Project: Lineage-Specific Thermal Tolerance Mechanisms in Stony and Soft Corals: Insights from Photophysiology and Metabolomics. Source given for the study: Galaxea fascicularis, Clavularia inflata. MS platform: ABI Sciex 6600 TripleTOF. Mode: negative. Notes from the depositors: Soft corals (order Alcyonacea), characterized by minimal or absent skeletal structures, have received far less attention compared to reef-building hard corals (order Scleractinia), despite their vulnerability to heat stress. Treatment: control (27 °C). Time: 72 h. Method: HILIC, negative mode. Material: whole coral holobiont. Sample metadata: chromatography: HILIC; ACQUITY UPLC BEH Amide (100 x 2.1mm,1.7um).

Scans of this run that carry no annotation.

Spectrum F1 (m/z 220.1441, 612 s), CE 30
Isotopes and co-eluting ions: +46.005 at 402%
Ion m/z	I(rel)
61.990	6
79.959	4
108.019	15
121.065	12
121.070	5
148.054	66
149.059	84
205.126	76
220.147	100

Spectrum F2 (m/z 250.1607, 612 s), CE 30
Ion m/z	I(rel)
218.113	62
235.120	100

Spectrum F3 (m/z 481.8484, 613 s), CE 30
Ion m/z	I(rel)
265.154	22
318.888	33
362.891	37
378.855	12
396.862	40
401.822	11
420.913	16
445.842	100
445.891	14
463.849	33

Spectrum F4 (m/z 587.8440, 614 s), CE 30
Ion m/z	I(rel)
422.861	15
466.830	25
466.874	100
484.794	31
551.819	61
551.846	31
551.865	25
569.802	23
569.852	67
569.872	17

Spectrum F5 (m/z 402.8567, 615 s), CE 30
Ion m/z	I(rel)
59.014	85
265.149	52
282.955	42
302.888	31
317.892	26
366.903	30
366.918	47
384.868	100
384.882	41
384.905	31

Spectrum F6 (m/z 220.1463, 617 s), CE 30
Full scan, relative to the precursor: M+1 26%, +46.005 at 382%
Ion m/z	I(rel)
108.022	48
148.050	85
148.060	76
149.060	57
205.122	100
220.145	23

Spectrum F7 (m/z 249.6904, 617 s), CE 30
Ion m/z	I(rel)
249.978	100
249.994	31

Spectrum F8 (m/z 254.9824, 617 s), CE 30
Ion m/z	I(rel)
42.000	36
61.990	44
80.917	100
236.893	43

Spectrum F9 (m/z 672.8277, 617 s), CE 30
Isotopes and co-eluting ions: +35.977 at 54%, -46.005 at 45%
Ion m/z	I(rel)
466.845	48
569.839	100
618.839	28

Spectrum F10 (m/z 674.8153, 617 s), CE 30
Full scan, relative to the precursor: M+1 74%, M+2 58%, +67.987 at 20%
Ion m/z	I(rel)
571.812	63
638.772	100

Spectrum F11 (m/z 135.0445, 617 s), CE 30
Ion m/z	I(rel)
61.989	45
76.973	100

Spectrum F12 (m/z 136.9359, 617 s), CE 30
Ion m/z	I(rel)
65.998	62
66.009	37
76.970	100

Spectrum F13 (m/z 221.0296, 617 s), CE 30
Ion m/z	I(rel)
43.001	100
59.013	31
61.989	64
66.001	66
149.066	99
150.062	25
178.980	82

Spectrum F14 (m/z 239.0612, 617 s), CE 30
Ion m/z	I(rel)
59.016	32
149.007	41
158.920	11
223.017	50
223.033	100

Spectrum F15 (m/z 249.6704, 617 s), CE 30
Ion m/z	I(rel)
249.964	55
249.983	100

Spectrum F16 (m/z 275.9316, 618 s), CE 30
Ion m/z	I(rel)
239.912	28
257.918	59
257.928	100

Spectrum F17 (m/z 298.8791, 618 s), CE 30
Ion m/z	I(rel)
61.988	17
214.910	36
223.031	41
232.929	62
280.901	100
280.917	68

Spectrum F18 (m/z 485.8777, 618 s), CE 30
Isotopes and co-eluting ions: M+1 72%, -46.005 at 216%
Ion m/z	I(rel)
467.872	100

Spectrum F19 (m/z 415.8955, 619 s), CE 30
Ion m/z	I(rel)
59.013	6
61.990	31
119.947	100
194.907	7
258.919	26
315.870	11
336.832	6
379.866	6
397.850	3
397.871	19

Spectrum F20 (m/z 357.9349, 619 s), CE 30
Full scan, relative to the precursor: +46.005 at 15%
Ion m/z	I(rel)
61.990	100
258.924	38

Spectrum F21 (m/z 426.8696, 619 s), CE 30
Ion m/z	I(rel)
59.018	100

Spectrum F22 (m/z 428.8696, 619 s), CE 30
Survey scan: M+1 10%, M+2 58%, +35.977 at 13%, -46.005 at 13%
Ion m/z	I(rel)
59.012	24
61.988	49
258.923	100

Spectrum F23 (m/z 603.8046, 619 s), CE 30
Ion m/z	I(rel)
466.843	100

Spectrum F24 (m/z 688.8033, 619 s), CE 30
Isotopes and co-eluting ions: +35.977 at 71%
Ion m/z	I(rel)
569.883	100

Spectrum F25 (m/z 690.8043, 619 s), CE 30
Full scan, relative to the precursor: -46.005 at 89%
Ion m/z	I(rel)
654.824	100

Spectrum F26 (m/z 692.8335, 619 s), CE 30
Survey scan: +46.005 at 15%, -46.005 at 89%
Ion m/z	I(rel)
589.848	95
656.812	100

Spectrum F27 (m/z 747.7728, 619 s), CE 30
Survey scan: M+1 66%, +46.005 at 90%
Ion m/z	I(rel)
729.778	100

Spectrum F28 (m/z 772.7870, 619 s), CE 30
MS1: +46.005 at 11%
Ion m/z	I(rel)
754.777	100

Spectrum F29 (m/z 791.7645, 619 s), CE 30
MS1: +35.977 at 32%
Ion m/z	I(rel)
755.764	100

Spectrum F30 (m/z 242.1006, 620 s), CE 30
Ion m/z	I(rel)
61.990	100

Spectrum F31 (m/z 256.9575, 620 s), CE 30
Ion m/z	I(rel)
238.957	100

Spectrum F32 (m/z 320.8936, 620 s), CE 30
Ion m/z	I(rel)
116.929	18
236.893	77
254.867	40
254.908	100
302.882	51
302.935	65

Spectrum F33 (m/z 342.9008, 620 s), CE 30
Ion m/z	I(rel)
43.002	54
61.989	98
257.925	100
258.928	45
283.270	47

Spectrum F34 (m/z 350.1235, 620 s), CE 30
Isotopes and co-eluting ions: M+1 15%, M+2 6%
Ion m/z	I(rel)
61.986	3
96.960	17
265.144	100
266.164	5

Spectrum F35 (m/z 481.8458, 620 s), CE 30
Ion m/z	I(rel)
318.888	100
419.867	29
445.820	59
445.841	59

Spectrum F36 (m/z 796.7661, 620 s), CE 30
Ion m/z	I(rel)
778.781	100
778.838	75

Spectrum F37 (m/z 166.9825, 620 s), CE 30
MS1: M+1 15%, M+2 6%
Ion m/z	I(rel)
59.985	16
120.944	100
148.971	76

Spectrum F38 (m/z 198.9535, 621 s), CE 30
Ion m/z	I(rel)
43.002	42
116.928	24
136.025	31
136.867	100
180.986	35

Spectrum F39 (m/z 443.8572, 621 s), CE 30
Ion m/z	I(rel)
61.988	27
146.967	28
340.867	100
340.889	21
425.849	24
425.871	16

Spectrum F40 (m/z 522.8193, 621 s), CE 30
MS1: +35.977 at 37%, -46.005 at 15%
Ion m/z	I(rel)
59.016	23
146.969	87
265.148	61
318.880	54
403.886	76
419.854	62
460.811	49
486.868	100
504.879	51
522.816	86

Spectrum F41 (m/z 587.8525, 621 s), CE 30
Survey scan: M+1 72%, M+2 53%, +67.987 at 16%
Ion m/z	I(rel)
422.866	19
466.869	100
466.899	15
468.886	22
484.827	11
484.896	11
507.835	17
551.830	55
569.818	13
569.851	60

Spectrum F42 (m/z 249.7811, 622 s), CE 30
Ion m/z	I(rel)
249.980	100

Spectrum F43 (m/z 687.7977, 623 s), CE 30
Ion m/z	I(rel)
465.876	16
540.820	14
550.811	36
550.867	14
568.825	11
568.852	29
625.792	11
651.783	100
651.808	68
669.757	8

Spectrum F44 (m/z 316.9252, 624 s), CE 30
Ion m/z	I(rel)
61.989	17
116.928	100
146.964	10
176.894	19
194.905	66
258.920	36
280.900	16
298.873	14
298.907	7
298.952	6

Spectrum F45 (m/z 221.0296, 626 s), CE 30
Ion m/z	I(rel)
42.000	32
59.015	67
76.968	22
135.971	58
136.943	29
178.976	61
178.988	100
202.920	83
206.123	60
206.129	24

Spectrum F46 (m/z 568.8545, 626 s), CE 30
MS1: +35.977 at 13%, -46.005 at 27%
Ion m/z	I(rel)
387.891	22
447.859	6
465.874	100

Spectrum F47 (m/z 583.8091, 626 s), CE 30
Ion m/z	I(rel)
265.141	15
446.887	20
480.813	78
547.807	100
547.857	33
565.830	34

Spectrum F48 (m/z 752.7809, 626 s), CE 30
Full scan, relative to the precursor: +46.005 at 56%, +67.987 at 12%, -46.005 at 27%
Ion m/z	I(rel)
649.839	38
698.797	98
716.784	59
716.982	40
734.779	100

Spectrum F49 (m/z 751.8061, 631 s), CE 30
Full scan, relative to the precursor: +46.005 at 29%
Ion m/z	I(rel)
146.962	21
630.807	73
630.840	19
648.771	19
648.806	27
671.779	20
679.827	20
697.841	93
733.738	48
733.805	100

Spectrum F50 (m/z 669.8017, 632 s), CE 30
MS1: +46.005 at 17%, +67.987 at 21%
Ion m/z	I(rel)
61.988	5
146.964	35
465.886	26
483.796	27
566.818	7
633.767	15
633.791	100
651.779	39

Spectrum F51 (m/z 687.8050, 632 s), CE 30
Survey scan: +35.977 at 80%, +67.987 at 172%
Ion m/z	I(rel)
506.938	18
568.853	19
589.771	48
633.809	100
651.784	81
651.807	91
651.854	20
669.744	62

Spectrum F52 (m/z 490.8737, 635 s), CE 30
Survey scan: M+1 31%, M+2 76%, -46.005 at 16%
Ion m/z	I(rel)
59.015	32
60.994	100
146.967	24
235.106	24
302.929	21
320.858	51
378.816	21
384.898	22
387.904	44
387.938	33

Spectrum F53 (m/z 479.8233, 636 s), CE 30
Ion m/z	I(rel)
119.945	21
336.899	35
376.838	52
376.874	19
403.870	20
417.833	25
425.850	35
443.834	44
443.852	100
443.897	46

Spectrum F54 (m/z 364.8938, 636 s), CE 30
Ion m/z	I(rel)
43.000	32
59.014	92
61.990	66
116.925	36
194.907	84
198.958	29
248.975	45
265.148	100
302.040	29
328.927	50

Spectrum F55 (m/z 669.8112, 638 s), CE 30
Ion m/z	I(rel)
146.967	24
447.866	23
465.835	25
465.875	31
548.807	79
550.849	40
588.768	28
633.804	100
651.769	40
651.823	22

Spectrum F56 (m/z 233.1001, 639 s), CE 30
Ion m/z	I(rel)
76.967	3
81.036	5
83.049	6
118.033	4
119.025	4
136.936	10
154.945	23
196.905	100
205.158	4
214.914	86

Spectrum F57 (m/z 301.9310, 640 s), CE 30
Ion m/z	I(rel)
61.990	72
240.279	25
240.914	63
241.106	25
242.855	38
249.978	26
283.962	100

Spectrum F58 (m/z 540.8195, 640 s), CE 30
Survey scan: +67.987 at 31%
Ion m/z	I(rel)
421.867	34
504.788	25
504.819	100
522.847	39

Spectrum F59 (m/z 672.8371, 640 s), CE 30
Ion m/z	I(rel)
146.965	14
466.861	33
466.872	36
569.844	100
569.886	26
618.851	19
654.789	48

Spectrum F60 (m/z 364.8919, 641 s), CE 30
Ion m/z	I(rel)
59.013	100
61.989	49
116.928	28
194.903	62
194.919	14
248.967	15
261.922	16
265.146	90
279.916	16
280.900	16

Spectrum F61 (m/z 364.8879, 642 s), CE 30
Ion m/z	I(rel)
59.015	54
61.989	60
116.929	33
194.904	100
248.973	41
261.917	31
265.153	50
277.042	32
328.921	34
346.847	28

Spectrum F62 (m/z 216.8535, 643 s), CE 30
Ion m/z	I(rel)
59.017	24
61.989	41
99.929	23
101.934	13
116.929	79
127.028	20
137.021	58
156.982	12
198.870	19
199.850	100

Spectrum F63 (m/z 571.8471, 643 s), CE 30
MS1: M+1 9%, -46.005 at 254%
Ion m/z	I(rel)
61.988	23
248.988	37
249.008	19
383.887	58
468.862	100
471.941	39

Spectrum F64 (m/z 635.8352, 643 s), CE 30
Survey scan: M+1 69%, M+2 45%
Ion m/z	I(rel)
61.985	12
146.965	100
362.900	19
532.821	46
554.822	12

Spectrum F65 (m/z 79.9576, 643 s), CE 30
Ion m/z	I(rel)
45.992	25
61.989	100
79.958	65

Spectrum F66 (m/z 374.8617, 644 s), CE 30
Ion m/z	I(rel)
59.014	100
60.997	32
61.988	46
78.918	17
146.964	56
194.913	16
258.923	9
280.907	15
298.893	20
312.050	21

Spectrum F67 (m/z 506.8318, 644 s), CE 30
Ion m/z	I(rel)
146.966	69
265.145	36
318.882	83
336.890	45
385.936	80
403.848	56
403.862	100
403.946	63
470.833	44
488.843	42

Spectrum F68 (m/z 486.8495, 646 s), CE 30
Ion m/z	I(rel)
61.989	17
146.967	100
222.742	26
222.935	16
231.945	13
316.896	16
383.886	21
424.825	40
450.851	15
468.864	42

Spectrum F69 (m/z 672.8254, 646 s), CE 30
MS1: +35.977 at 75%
Ion m/z	I(rel)
146.969	43
466.856	51
466.886	34
525.857	100
551.856	28
569.831	99
569.857	95
636.852	40
654.765	41
654.841	61

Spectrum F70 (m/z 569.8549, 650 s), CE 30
Ion m/z	I(rel)
146.965	3
222.981	3
223.144	3
227.216	2
352.851	4
363.862	2
404.864	3
448.860	8
466.872	100
551.839	4

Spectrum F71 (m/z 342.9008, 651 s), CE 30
Ion m/z	I(rel)
248.974	91
298.863	100

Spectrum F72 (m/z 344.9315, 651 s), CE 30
Ion m/z	I(rel)
59.014	56
61.990	12
220.893	15
224.947	16
259.919	100

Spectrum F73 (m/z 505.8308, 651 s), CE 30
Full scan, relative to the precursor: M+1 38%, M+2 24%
Ion m/z	I(rel)
146.962	55
402.844	91
487.879	100

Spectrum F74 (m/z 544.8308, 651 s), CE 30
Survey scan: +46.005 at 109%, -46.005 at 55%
Ion m/z	I(rel)
146.961	100
412.812	19
526.840	95

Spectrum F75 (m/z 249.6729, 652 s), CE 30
Ion m/z	I(rel)
249.981	100

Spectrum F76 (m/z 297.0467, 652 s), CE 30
Ion m/z	I(rel)
59.014	63
61.986	24
140.825	24
183.010	42
260.929	100
281.012	69

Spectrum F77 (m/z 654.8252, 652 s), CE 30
Ion m/z	I(rel)
146.965	65
466.885	100
551.830	63

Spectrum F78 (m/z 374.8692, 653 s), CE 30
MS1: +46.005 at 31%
Ion m/z	I(rel)
59.014	100
60.993	9
61.989	34
78.920	4
146.964	58
188.938	5
194.914	7
232.077	4
258.927	12
320.860	7

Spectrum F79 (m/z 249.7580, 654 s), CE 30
Ion m/z	I(rel)
249.979	100

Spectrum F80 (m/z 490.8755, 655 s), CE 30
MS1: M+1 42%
Ion m/z	I(rel)
59.015	25
60.994	100
265.152	36
302.926	38
320.864	89
366.844	53
387.891	59

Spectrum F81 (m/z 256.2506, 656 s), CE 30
Ion m/z	I(rel)
41.999	69
57.977	65
61.988	50
122.022	94
136.937	100
154.936	80
185.007	58

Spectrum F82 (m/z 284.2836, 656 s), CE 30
Ion m/z	I(rel)
43.001	40
61.990	100
198.942	34
198.952	85

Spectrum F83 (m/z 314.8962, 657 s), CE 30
Ion m/z	I(rel)
61.990	3
174.902	8
214.912	3
223.030	6
223.044	6
232.918	6
248.976	100
258.909	4
258.924	10
296.873	4

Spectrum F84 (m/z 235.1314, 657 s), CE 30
Ion m/z	I(rel)
61.990	16
76.970	25
115.046	14
148.048	18
160.087	14
198.902	55
205.124	23
207.133	42
216.914	51
220.144	100

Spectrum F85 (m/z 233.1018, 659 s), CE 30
Ion m/z	I(rel)
61.987	9
62.985	14
81.034	16
83.054	20
136.940	23
154.945	22
154.953	7
196.904	100
214.916	60
217.107	5

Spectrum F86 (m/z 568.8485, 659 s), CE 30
Ion m/z	I(rel)
61.987	4
421.853	37
465.865	100
506.851	15

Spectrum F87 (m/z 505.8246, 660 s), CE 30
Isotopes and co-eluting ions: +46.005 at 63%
Ion m/z	I(rel)
116.929	35
146.966	40
265.150	34
327.797	63
384.837	72
386.927	24
402.844	100
442.787	35
469.802	26
487.822	73

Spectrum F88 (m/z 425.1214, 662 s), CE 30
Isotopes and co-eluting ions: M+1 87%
Ion m/z	I(rel)
59.015	11
61.989	46
146.965	22
265.148	13
274.879	31
275.877	10
318.888	11
380.833	21
388.891	100
388.957	12

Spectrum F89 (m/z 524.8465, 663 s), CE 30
Ion m/z	I(rel)
146.967	25
338.899	10
361.888	13
387.890	5
403.873	11
421.865	100
488.802	23
488.821	58
488.884	4
506.827	25

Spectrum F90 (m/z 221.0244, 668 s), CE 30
Ion m/z	I(rel)
59.014	26
61.990	53
77.042	14
135.971	35
136.939	18
148.054	16
149.057	46
150.065	21
178.983	72
206.126	100

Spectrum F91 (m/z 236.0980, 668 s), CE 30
Ion m/z	I(rel)
59.013	3
61.988	100
79.956	9
151.073	3
177.129	3
221.151	2

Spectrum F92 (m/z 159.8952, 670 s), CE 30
Ion m/z	I(rel)
42.000	13
61.990	41
90.008	13
99.926	100
116.926	37
116.935	10
142.890	17
159.899	12

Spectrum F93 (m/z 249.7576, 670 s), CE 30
Ion m/z	I(rel)
249.980	100

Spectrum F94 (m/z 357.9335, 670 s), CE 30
Ion m/z	I(rel)
61.989	100
258.922	32

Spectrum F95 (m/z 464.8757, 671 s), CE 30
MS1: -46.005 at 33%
Ion m/z	I(rel)
59.012	12
61.993	14
127.978	7
318.892	40
361.887	23
361.902	100
402.885	18
428.836	31
446.887	32

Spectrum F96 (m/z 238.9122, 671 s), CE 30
Ion m/z	I(rel)
74.990	9
115.920	8
116.932	36
142.928	10
149.012	11
176.880	4
176.896	8
194.904	25
220.859	12
223.028	100

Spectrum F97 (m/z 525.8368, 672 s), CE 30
Ion m/z	I(rel)
61.989	3
116.929	4
146.963	21
388.895	14
422.860	100
422.874	14
424.845	7
440.864	58
489.826	23

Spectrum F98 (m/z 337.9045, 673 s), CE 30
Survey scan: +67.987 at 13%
Ion m/z	I(rel)
61.988	5
248.950	2
248.977	100
275.878	8
276.887	5
311.075	5
319.917	10

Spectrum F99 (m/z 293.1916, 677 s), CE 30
Ion m/z	I(rel)
61.989	15
96.960	26
177.091	6
205.133	9
217.088	5
220.148	63
221.155	100
236.104	30
249.188	6
274.881	27

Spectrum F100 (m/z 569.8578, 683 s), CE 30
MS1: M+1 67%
Ion m/z	I(rel)
127.979	6
387.912	10
422.858	8
466.814	9
466.867	100
466.896	16
484.807	7
488.849	9
508.843	7
551.859	12

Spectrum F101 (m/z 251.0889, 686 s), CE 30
Ion m/z	I(rel)
41.999	21
56.997	24
61.989	100
122.969	41
151.035	23
162.958	47
179.055	21
188.941	92
235.123	50
236.129	29

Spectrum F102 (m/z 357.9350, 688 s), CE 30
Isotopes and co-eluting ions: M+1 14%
Ion m/z	I(rel)
61.989	100
258.921	51

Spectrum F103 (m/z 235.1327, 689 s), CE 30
Ion m/z	I(rel)
59.016	35
61.988	33
76.973	59
138.940	68
164.042	33
198.910	100
205.119	78
207.145	37
216.909	66
220.145	86

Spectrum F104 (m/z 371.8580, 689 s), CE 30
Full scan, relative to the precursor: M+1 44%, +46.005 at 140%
Ion m/z	I(rel)
59.012	9
61.989	46
116.928	100
146.959	3
146.973	23
223.019	17
223.036	12
248.971	13
248.980	28

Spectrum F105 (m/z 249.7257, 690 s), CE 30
Ion m/z	I(rel)
61.991	100

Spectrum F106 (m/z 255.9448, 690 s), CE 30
Ion m/z	I(rel)
61.986	87
228.941	100
228.950	33

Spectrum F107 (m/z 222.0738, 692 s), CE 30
Ion m/z	I(rel)
59.015	62
61.989	100
97.026	34
110.062	31
137.050	46
177.060	63
179.980	53
190.054	58
207.127	43
207.139	39

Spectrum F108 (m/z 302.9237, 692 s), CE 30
Ion m/z	I(rel)
59.012	16
61.990	63
116.931	100
119.015	22
125.025	37
129.058	14
141.000	20
196.961	23
223.148	31
284.930	28

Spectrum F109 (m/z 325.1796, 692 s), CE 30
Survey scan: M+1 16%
Ion m/z	I(rel)
59.013	63
61.987	41
169.090	11
183.010	100
188.937	24
239.831	54
261.218	28

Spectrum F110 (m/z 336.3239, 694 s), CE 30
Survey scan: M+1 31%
Ion m/z	I(rel)
41.997	24
42.003	63
61.990	100
124.010	53
150.052	58

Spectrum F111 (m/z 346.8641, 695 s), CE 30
Ion m/z	I(rel)
42.999	5
61.989	8
116.935	8
188.942	10
204.920	24
222.929	41
245.003	7
248.971	13
248.984	100
328.919	9

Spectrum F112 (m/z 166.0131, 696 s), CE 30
Ion m/z	I(rel)
41.999	24
45.994	14
61.989	16
80.925	14
92.029	19
108.014	16
121.028	30
136.050	100
150.006	32
151.025	32

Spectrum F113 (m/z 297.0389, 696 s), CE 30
Ion m/z	I(rel)
59.016	46
61.989	24
149.005	100
183.003	55
260.926	66
264.980	67
281.027	17

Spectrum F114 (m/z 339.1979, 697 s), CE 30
Ion m/z	I(rel)
59.015	12
59.019	3
61.988	14
61.994	6
129.064	5
137.024	2
219.074	9
255.231	5
320.897	13
339.194	100

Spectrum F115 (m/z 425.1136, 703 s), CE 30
Ion m/z	I(rel)
60.994	20
61.989	27
146.962	20
266.051	7
274.876	42
388.881	100
388.924	8
407.361	9

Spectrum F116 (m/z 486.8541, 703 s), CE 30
Ion m/z	I(rel)
59.016	4
61.990	9
116.929	7
146.966	100
194.902	5
231.947	11
316.923	5
354.856	4
450.851	12
468.861	7

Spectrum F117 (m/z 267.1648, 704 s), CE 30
Ion m/z	I(rel)
59.014	12
61.987	4
81.952	3
82.975	3
96.959	14
98.956	100
171.105	3
171.136	8
178.982	2
204.911	6

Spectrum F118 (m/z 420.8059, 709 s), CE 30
Ion m/z	I(rel)
59.013	23
116.928	43
165.893	11
254.863	13
298.880	8
304.808	77
304.844	8
305.818	100
358.840	20
384.848	47

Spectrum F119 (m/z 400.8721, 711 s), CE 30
Ion m/z	I(rel)
59.015	100
61.990	30
188.937	34
236.866	23
283.261	40
294.893	48
294.909	72
299.875	26
320.844	22
400.873	67

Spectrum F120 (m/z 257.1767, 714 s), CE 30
Ion m/z	I(rel)
59.016	17
81.035	27
83.051	25
96.959	20
99.925	20
157.024	18
176.930	56
178.979	27
214.908	23
238.948	100

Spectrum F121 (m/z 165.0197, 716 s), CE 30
Ion m/z	I(rel)
59.013	9
59.970	5
61.989	27
74.990	44
77.041	24
91.025	5
92.024	7
111.937	7
121.032	18
149.010	100
